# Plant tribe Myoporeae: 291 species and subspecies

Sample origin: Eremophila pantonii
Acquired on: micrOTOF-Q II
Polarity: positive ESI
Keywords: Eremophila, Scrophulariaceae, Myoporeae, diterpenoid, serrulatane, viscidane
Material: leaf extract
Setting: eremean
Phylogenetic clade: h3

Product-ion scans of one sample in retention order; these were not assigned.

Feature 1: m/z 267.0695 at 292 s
69.032 5.9
77.033 10.9
79.052 15.2
81.038 8.9
82.037 5.1
85.027 29.2
95.051 12.7
97.027 6.5
105.033 100.0
106.037 11.4
123.048 9.9
131.078 6.1
149.093 5.6
159.081 6.8
249.087 5.5

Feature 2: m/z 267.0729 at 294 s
69.032 13.3
77.037 14.9
79.056 12.3
81.033 15.1
85.028 9.7
105.032 100.0
106.036 7.0
123.049 5.5
127.081 5.7
129.067 5.6
132.072 4.7
133.092 4.6
250.108 4.3

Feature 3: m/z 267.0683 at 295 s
69.033 10.0
77.036 17.5
81.031 10.9
83.085 6.7
85.028 17.5
95.046 5.0
97.025 5.5
105.033 100.0
106.039 4.7
107.055 4.5
109.025 5.8
123.042 14.1
127.050 5.8
129.091 5.5
131.075 5.6
159.080 6.4
204.060 4.8
209.991 5.0

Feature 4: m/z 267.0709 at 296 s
69.032 15.2
77.038 11.8
79.056 6.5
81.034 14.6
83.044 5.7
83.083 9.6
85.025 15.8
99.044 5.5
105.033 100.0
106.037 9.2
109.032 9.8
121.025 5.2
123.044 4.8
128.059 6.0
159.087 6.7
174.059 4.4
204.079 5.4

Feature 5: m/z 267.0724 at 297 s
69.034 4.6
73.026 5.8
77.036 23.8
79.053 6.7
81.032 15.5
83.047 4.5
85.027 12.7
97.037 4.9
105.033 100.0
106.035 10.8
109.029 6.7
111.082 6.7
123.042 11.5
147.080 5.2
151.049 5.2
159.076 8.0
170.086 4.5

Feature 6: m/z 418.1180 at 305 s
69.058 7.0
85.026 8.6
99.041 5.3
105.019 6.9
105.034 9.0
106.037 5.3
121.028 14.6
122.118 5.7
124.039 7.2
127.038 18.5
145.046 13.6
149.097 14.1
153.054 100.0
231.049 6.6
249.066 8.0
399.214 5.9

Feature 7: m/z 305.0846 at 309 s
69.031 6.2
77.037 6.2
81.032 6.3
81.071 17.6
82.038 7.9
91.053 16.3
93.047 5.7
105.033 100.0
109.061 12.1
119.051 15.3
137.060 21.5
147.034 5.5
165.054 16.0
251.202 7.6
254.047 5.7

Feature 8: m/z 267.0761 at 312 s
69.034 9.0
77.039 9.2
79.052 11.4
81.035 15.5
85.027 15.5
97.026 4.9
99.044 5.5
105.033 100.0
106.036 14.8
123.045 5.8
131.111 5.7
156.135 5.8
159.079 18.4
160.108 9.3
171.075 6.1
187.077 6.4
216.079 6.8
249.115 6.7

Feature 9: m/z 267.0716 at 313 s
69.030 6.6
77.040 7.1
79.053 7.6
81.033 12.4
83.049 5.2
85.025 7.7
95.058 5.8
99.044 7.9
105.033 100.0
106.033 11.2
123.043 5.9
131.048 7.9
157.074 6.6
159.075 15.3
161.093 6.9
173.058 5.9
204.074 5.0
249.111 6.6

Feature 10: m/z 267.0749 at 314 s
69.033 13.8
77.036 18.7
79.053 13.3
81.032 16.4
85.026 8.9
99.044 5.4
105.034 100.0
106.040 11.2
121.025 6.7
123.044 7.9
148.078 4.7
171.083 4.8
187.081 7.5
196.171 5.0
215.142 4.9
249.114 16.6

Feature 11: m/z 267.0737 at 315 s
57.049 5.2
69.035 5.7
77.039 14.0
79.056 6.0
81.034 18.2
97.030 5.6
99.039 4.6
105.032 100.0
106.039 12.2
108.075 4.0
109.031 6.7
123.048 11.4
149.062 4.5
153.072 4.3
160.086 4.0
185.065 4.1
249.116 7.0
249.185 4.2

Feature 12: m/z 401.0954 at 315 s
69.033 14.3
81.033 8.8
85.028 55.0
87.007 13.1
97.030 30.4
99.044 13.0
105.024 16.4
109.029 22.9
121.027 100.0
122.030 14.3
127.039 38.2
145.050 31.2
147.026 9.0
153.055 43.8
154.061 12.5
159.025 21.5
231.049 8.9
249.057 7.5

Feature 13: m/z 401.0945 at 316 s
69.034 9.8
81.034 7.8
85.029 42.1
87.007 16.9
91.036 5.0
97.028 15.0
99.045 10.3
105.020 17.5
109.028 21.4
121.029 100.0
122.033 8.7
127.040 52.9
128.041 6.1
145.050 23.3
153.056 35.2
159.030 21.6
231.051 7.2
249.071 7.1

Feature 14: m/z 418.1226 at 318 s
69.034 11.9
73.029 9.8
81.034 12.5
85.028 52.1
87.009 10.8
97.028 14.7
105.020 43.9
109.032 16.6
121.029 100.0
127.039 75.2
145.049 50.1
146.045 9.0
147.031 8.5
153.052 76.4
154.055 8.6
159.026 40.4
231.047 24.7
249.066 9.2

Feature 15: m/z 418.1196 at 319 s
69.032 14.2
85.027 58.1
86.031 8.2
87.009 11.5
97.028 20.4
99.047 10.6
105.018 28.0
109.028 29.8
121.028 100.0
121.099 7.8
122.030 8.6
127.039 57.1
145.052 33.3
147.033 8.1
153.056 65.5
159.028 29.8
161.037 7.9
231.056 19.6

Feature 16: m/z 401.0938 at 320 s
69.034 10.9
81.035 8.5
85.028 58.3
87.007 14.5
97.029 18.4
99.044 14.7
105.019 26.4
109.029 31.3
121.028 100.0
122.030 8.3
127.039 57.5
128.044 4.0
145.048 27.5
147.032 3.9
153.054 60.5
159.028 28.8
189.039 3.8
231.053 7.6

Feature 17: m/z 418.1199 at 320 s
69.033 10.2
73.025 9.6
81.033 9.2
85.027 57.4
87.007 17.2
97.029 23.7
99.045 13.9
105.020 23.5
109.028 32.1
121.028 100.0
122.029 14.4
127.038 61.8
145.051 38.5
147.027 12.8
153.054 53.1
153.106 8.9
159.029 35.1
231.051 8.3

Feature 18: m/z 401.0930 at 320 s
69.034 10.6
73.028 6.4
81.034 9.2
85.028 51.4
87.007 21.3
97.028 23.8
99.044 15.1
105.019 28.7
109.029 27.0
121.028 100.0
122.031 6.8
127.039 55.9
128.043 5.4
145.050 34.0
147.028 6.2
153.055 59.7
159.028 29.0
231.049 5.7

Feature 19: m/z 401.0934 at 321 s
69.033 12.4
73.028 6.3
81.035 7.2
85.028 51.3
87.007 18.0
97.028 18.4
99.043 14.5
105.017 24.2
109.028 25.0
121.028 100.0
122.031 7.4
127.038 56.7
129.018 4.4
145.049 28.5
153.055 48.9
154.060 4.1
159.028 26.4
231.054 5.0

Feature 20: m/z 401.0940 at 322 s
69.034 9.8
73.029 6.4
81.034 15.1
85.028 49.6
87.007 19.1
97.029 30.2
99.043 12.7
105.017 29.9
109.029 29.1
121.028 100.0
122.032 8.0
127.039 54.4
145.050 28.5
147.027 6.2
153.054 56.0
154.057 5.8
159.029 23.8
231.050 8.0

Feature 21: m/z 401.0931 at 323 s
69.035 11.6
73.028 8.9
81.033 10.9
85.028 64.9
87.006 26.8
97.028 23.3
99.044 14.3
105.019 32.7
109.028 25.2
121.029 100.0
122.033 7.3
127.039 53.5
128.044 5.7
129.018 5.4
145.049 33.6
153.056 47.6
159.030 25.3
231.048 8.1

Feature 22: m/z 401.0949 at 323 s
69.033 10.0
73.027 8.2
81.033 12.4
85.028 58.3
87.007 21.7
97.028 26.1
99.043 11.2
105.019 27.9
109.029 28.1
121.028 100.0
122.032 6.9
127.038 55.2
129.018 4.7
145.049 39.5
147.028 5.5
153.055 55.2
159.028 28.8
231.051 7.3

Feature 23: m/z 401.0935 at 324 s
69.033 9.8
73.029 6.3
81.033 9.2
85.028 54.7
87.007 16.9
97.029 25.6
99.044 12.1
105.020 24.4
109.028 26.1
121.028 100.0
122.032 11.3
127.039 55.4
145.048 26.9
147.027 5.7
153.054 56.5
154.056 4.7
159.027 24.8
231.049 9.6

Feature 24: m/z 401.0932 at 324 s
69.033 11.2
73.029 5.5
81.033 12.6
85.028 57.4
87.008 20.4
97.028 23.8
99.043 10.6
105.019 25.5
109.029 31.2
121.028 100.0
122.032 10.2
127.039 51.8
129.018 5.3
145.048 35.0
147.028 4.5
153.056 45.9
159.029 26.1
231.049 6.2

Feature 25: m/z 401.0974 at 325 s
69.033 8.7
73.029 7.1
81.032 12.1
85.028 55.8
87.007 20.0
97.029 23.0
99.043 12.2
105.018 29.7
109.028 24.4
121.028 100.0
122.030 7.5
127.039 52.5
128.041 4.6
145.050 29.3
153.053 51.5
154.056 4.4
159.028 26.9
231.049 8.6

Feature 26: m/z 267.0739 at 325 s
79.056 6.8
81.035 12.1
85.026 12.7
105.033 100.0
106.037 14.6
109.119 6.4
111.079 5.4
121.104 12.3
123.046 15.0
127.106 5.4
170.996 5.3
173.138 6.8
181.086 6.1
193.160 5.6
249.116 7.9

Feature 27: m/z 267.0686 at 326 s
69.032 10.8
77.036 7.2
79.053 10.4
81.033 19.5
85.028 10.5
105.033 100.0
106.036 7.2
107.058 4.8
109.025 7.1
123.045 12.2
124.049 4.1
131.079 5.4
151.120 5.6
159.094 5.3
159.134 4.2

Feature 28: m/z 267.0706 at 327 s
53.046 6.6
69.034 7.2
77.038 8.3
79.054 11.0
81.033 17.1
81.062 5.6
85.029 12.2
97.027 9.3
105.034 100.0
106.041 11.7
107.090 8.3
123.047 9.8
131.089 5.6
206.994 5.5

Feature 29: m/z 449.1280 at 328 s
81.032 7.9
85.028 7.4
97.029 17.4
105.034 100.0
109.028 15.0
123.043 20.3
125.098 8.0
127.038 11.3
137.057 10.8
143.103 8.5
165.052 24.2
166.056 7.3
183.066 6.3
215.076 6.4
249.079 19.8
267.087 34.7
268.089 6.9
389.130 6.6

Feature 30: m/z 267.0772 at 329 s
69.036 5.9
71.053 4.1
77.040 14.7
79.054 6.5
81.034 6.1
85.027 7.7
95.047 4.8
97.075 5.0
105.033 100.0
106.036 7.3
107.082 5.6
123.043 12.0
147.118 4.9
193.118 6.9

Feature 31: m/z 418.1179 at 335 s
69.032 10.0
73.031 10.6
81.033 10.9
85.028 67.2
87.008 28.1
97.028 27.0
105.017 35.0
109.028 27.5
121.028 100.0
122.031 9.0
127.038 81.0
128.041 11.1
145.048 60.7
147.028 7.4
153.054 58.0
159.027 43.9
213.038 8.5
231.046 17.2

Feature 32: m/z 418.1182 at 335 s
69.031 11.2
81.033 9.7
85.028 59.8
87.008 13.8
97.029 23.2
99.042 9.9
105.017 30.3
109.030 24.7
121.028 100.0
127.038 61.6
128.042 8.7
129.017 7.6
145.050 38.3
153.055 49.8
154.058 5.9
159.029 28.4
177.042 5.4
231.048 6.9

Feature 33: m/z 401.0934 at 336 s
69.033 10.1
73.028 5.2
81.033 8.6
85.028 52.3
87.007 16.3
97.028 23.7
99.044 8.3
105.017 30.4
109.028 25.8
121.028 100.0
122.031 8.1
127.039 49.9
145.050 28.8
147.027 4.5
153.054 50.3
154.057 4.3
159.028 26.4
231.048 7.7

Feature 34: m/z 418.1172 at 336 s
69.034 6.4
81.033 11.9
85.028 52.1
87.008 13.4
97.028 18.6
99.046 5.7
105.018 20.8
109.030 24.7
121.028 100.0
121.103 8.6
122.031 6.5
127.038 54.6
128.042 5.3
145.052 28.6
146.047 4.6
153.054 53.0
159.029 17.6
231.047 10.1

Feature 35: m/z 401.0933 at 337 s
69.033 10.8
73.028 4.8
81.033 12.9
85.028 60.4
87.007 22.0
97.028 23.6
99.043 10.3
105.018 28.3
109.028 25.0
121.028 100.0
122.031 7.4
127.039 59.3
128.043 4.1
145.049 33.1
153.055 51.1
154.059 5.3
159.029 25.8
231.051 6.1

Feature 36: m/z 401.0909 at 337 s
69.034 9.7
73.028 7.2
81.033 12.3
85.028 57.8
87.008 17.5
97.029 22.6
99.044 11.0
105.018 26.2
109.028 26.9
121.028 100.0
122.031 9.0
127.039 55.4
129.017 4.6
145.049 32.6
147.029 6.6
153.054 51.9
159.029 25.0
231.047 9.5

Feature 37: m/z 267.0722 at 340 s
71.049 10.7
77.039 15.7
79.053 7.8
81.032 11.3
85.029 7.9
105.033 100.0
106.035 5.7
109.029 4.1
123.041 10.4
125.102 4.3
130.059 3.7
135.071 3.7
181.086 4.1

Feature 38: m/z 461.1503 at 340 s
69.038 6.2
77.038 9.2
79.055 5.6
81.037 5.6
85.028 17.8
105.033 100.0
106.032 7.2
109.029 17.2
123.044 25.6
127.037 14.4
145.050 21.7
148.076 6.0
149.095 7.1
177.080 7.7
231.066 8.7
249.073 11.9
249.219 5.9
267.088 37.6

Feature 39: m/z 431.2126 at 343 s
71.049 7.2
83.084 2.8
85.026 4.6
85.063 2.9
97.099 6.3
105.035 5.3
107.092 3.3
125.095 42.2
126.101 4.0
127.039 3.0
143.105 100.0
144.107 9.6
144.155 2.5
145.100 27.9
183.064 4.0
183.102 3.1
249.076 4.0
251.171 3.9

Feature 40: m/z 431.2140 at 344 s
71.050 3.3
85.027 5.2
85.062 2.4
97.030 2.3
97.104 4.1
105.032 4.2
107.086 9.6
109.060 2.2
125.096 38.2
131.050 3.8
143.106 100.0
144.112 4.1
145.102 24.7
146.104 3.5
149.056 3.2
215.141 3.7
233.155 3.5
251.169 3.8

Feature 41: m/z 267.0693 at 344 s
69.032 9.6
71.047 6.8
77.037 20.3
79.048 5.5
81.033 10.2
83.049 7.1
85.031 12.1
105.033 100.0
106.036 5.8
107.088 5.4
110.041 5.7
121.062 8.5
121.092 5.8
123.043 6.5
127.038 4.6
143.128 4.6
157.071 4.6
249.199 6.6

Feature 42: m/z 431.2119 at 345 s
71.050 3.3
83.086 2.8
85.037 2.3
85.064 5.0
97.029 2.6
97.099 3.7
105.032 5.9
107.086 13.7
125.096 41.9
126.099 3.3
127.038 2.2
143.107 100.0
144.112 6.9
145.047 3.8
145.102 19.5
163.112 3.4
249.076 3.2
251.163 6.2

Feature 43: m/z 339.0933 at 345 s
72.041 5.8
97.042 5.5
100.050 5.4
106.070 5.7
117.030 5.8
121.102 5.3
145.024 25.1
165.058 5.7
177.052 100.0
178.058 10.4
232.139 5.5

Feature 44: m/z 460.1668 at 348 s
85.030 21.8
97.024 7.7
105.033 100.0
109.029 13.0
123.044 24.8
127.040 19.9
131.044 14.4
131.071 17.0
137.059 26.2
145.049 15.6
149.094 22.3
163.058 6.9
177.061 17.6
179.067 12.2
231.057 12.0
249.076 9.5
267.083 39.1
268.086 7.9

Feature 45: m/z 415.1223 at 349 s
69.030 9.2
81.031 6.4
103.050 12.7
105.034 100.0
106.037 9.2
109.025 6.5
121.065 22.6
121.101 10.8
123.043 9.2
127.041 15.1
131.048 78.6
132.047 7.1
149.061 17.6
149.104 9.3
249.073 33.9
250.089 11.7
267.084 10.7
397.164 7.6

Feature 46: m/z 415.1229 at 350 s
69.033 7.4
77.037 8.6
81.032 12.4
97.028 6.0
103.052 12.4
105.033 100.0
106.037 7.2
109.026 13.0
121.063 18.3
121.099 14.4
123.046 7.8
127.038 15.3
131.052 60.6
132.050 8.0
149.059 12.2
149.102 7.9
177.075 6.2
249.078 16.9

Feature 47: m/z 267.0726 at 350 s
69.034 4.1
77.037 13.1
79.056 9.3
80.063 4.7
81.034 14.3
85.028 20.8
105.033 100.0
106.035 5.8
109.028 8.4
123.043 9.5
173.092 4.6

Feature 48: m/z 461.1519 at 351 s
73.030 5.3
85.030 29.4
97.026 10.5
105.033 100.0
106.034 11.4
109.028 12.4
121.126 5.3
123.043 50.6
127.036 20.0
131.066 10.8
145.052 7.0
165.052 7.7
177.068 10.9
249.074 41.0
267.085 52.6
268.090 8.9
303.046 6.1
403.160 5.3

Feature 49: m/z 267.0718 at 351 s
67.052 2.5
69.036 2.8
77.039 9.6
79.056 8.3
81.031 8.3
83.050 2.7
85.029 7.1
95.049 4.6
105.033 100.0
106.038 10.3
107.087 5.0
109.028 3.2
123.041 13.0
145.054 2.6

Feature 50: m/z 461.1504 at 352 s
69.054 3.5
81.033 3.8
85.029 11.4
97.027 6.8
105.033 100.0
106.040 4.6
123.045 19.3
127.039 15.1
131.068 9.4
145.046 4.1
165.051 6.2
177.072 6.4
195.064 3.5
231.070 4.1
249.075 13.7
267.090 35.3
268.089 10.6
287.062 4.0

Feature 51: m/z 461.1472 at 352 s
81.037 3.9
85.027 14.8
97.028 4.8
105.034 100.0
106.035 6.2
109.029 3.4
123.045 31.9
127.039 20.3
131.072 6.7
145.049 7.7
149.096 6.8
177.075 4.6
231.061 3.3
249.075 16.8
250.085 4.3
267.087 55.0
268.092 9.0
269.087 3.7

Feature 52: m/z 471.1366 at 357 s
71.048 33.6
85.029 42.1
105.036 5.9
116.077 3.5
117.067 5.0
129.058 20.3
147.067 14.1
147.108 3.8
163.039 100.0
164.040 13.2
165.051 4.1
177.061 9.7
189.121 3.4
203.091 7.7
228.095 4.1
307.075 5.2
325.103 16.2

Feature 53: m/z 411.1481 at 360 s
71.015 6.8
71.034 5.5
77.037 11.2
79.059 7.6
83.049 21.3
91.063 7.7
93.070 38.7
94.069 6.0
103.055 59.5
121.066 100.0
122.066 5.5
131.048 24.5
149.060 58.0
150.061 6.1
231.108 5.5
249.108 5.2

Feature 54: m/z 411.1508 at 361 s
77.037 5.3
79.053 6.8
81.030 4.2
83.049 10.9
85.052 3.4
91.058 10.9
93.070 20.0
103.055 48.0
104.057 8.8
121.065 100.0
122.069 9.1
131.050 20.1
149.058 37.2
150.062 12.4
231.095 5.7
233.072 3.5
244.021 3.9
254.174 3.6

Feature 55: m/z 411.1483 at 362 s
71.016 6.8
77.042 4.9
79.055 8.6
83.047 18.3
85.032 6.7
91.053 6.4
93.069 37.6
101.089 4.3
103.055 44.6
105.031 6.5
121.065 100.0
122.068 8.1
123.066 5.5
131.050 21.2
149.060 69.8
149.132 5.0
150.061 5.9

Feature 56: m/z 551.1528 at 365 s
117.033 5.3
149.054 4.0
175.074 3.8
177.056 100.0
178.054 18.8
197.068 3.8
207.064 17.2
207.106 5.7
225.110 3.9
267.084 4.9
301.090 3.7
303.048 14.3
321.099 12.0
333.958 4.4
339.100 14.9
340.094 4.0
353.105 4.6

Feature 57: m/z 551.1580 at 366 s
97.027 5.0
105.033 5.2
121.117 4.0
123.036 3.9
145.023 6.6
147.043 3.5
150.054 3.4
177.054 100.0
178.057 15.1
179.062 4.5
207.066 17.7
303.050 7.6
304.039 3.8
318.168 4.4
321.104 8.9
322.110 3.9
339.117 7.6
443.105 4.2

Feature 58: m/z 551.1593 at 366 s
85.029 3.0
145.024 3.4
145.063 3.3
146.048 3.1
177.054 100.0
178.055 19.6
179.076 3.3
207.065 12.2
303.041 8.2
304.062 4.0
312.152 2.6
318.098 3.4
321.118 6.5
322.090 2.9
339.118 10.6
340.110 5.9
358.142 3.1
391.100 3.5

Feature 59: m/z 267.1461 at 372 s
67.051 6.5
69.033 8.7
77.037 21.3
79.053 8.0
81.032 12.1
85.027 7.9
93.065 12.0
95.054 8.6
97.029 5.5
105.034 100.0
121.024 6.3
121.073 6.6
123.045 6.0
181.088 16.9
181.138 6.7
182.083 6.7
188.175 5.6
235.145 6.1

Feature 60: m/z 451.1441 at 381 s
69.036 7.9
81.031 8.1
85.029 15.6
105.034 100.0
105.087 8.4
106.048 8.3
121.063 6.4
123.044 16.1
127.038 12.6
137.061 6.0
151.072 7.7
167.070 11.9
177.052 5.9
183.094 6.0
185.079 97.2
186.081 9.9
249.077 27.2
267.085 27.6
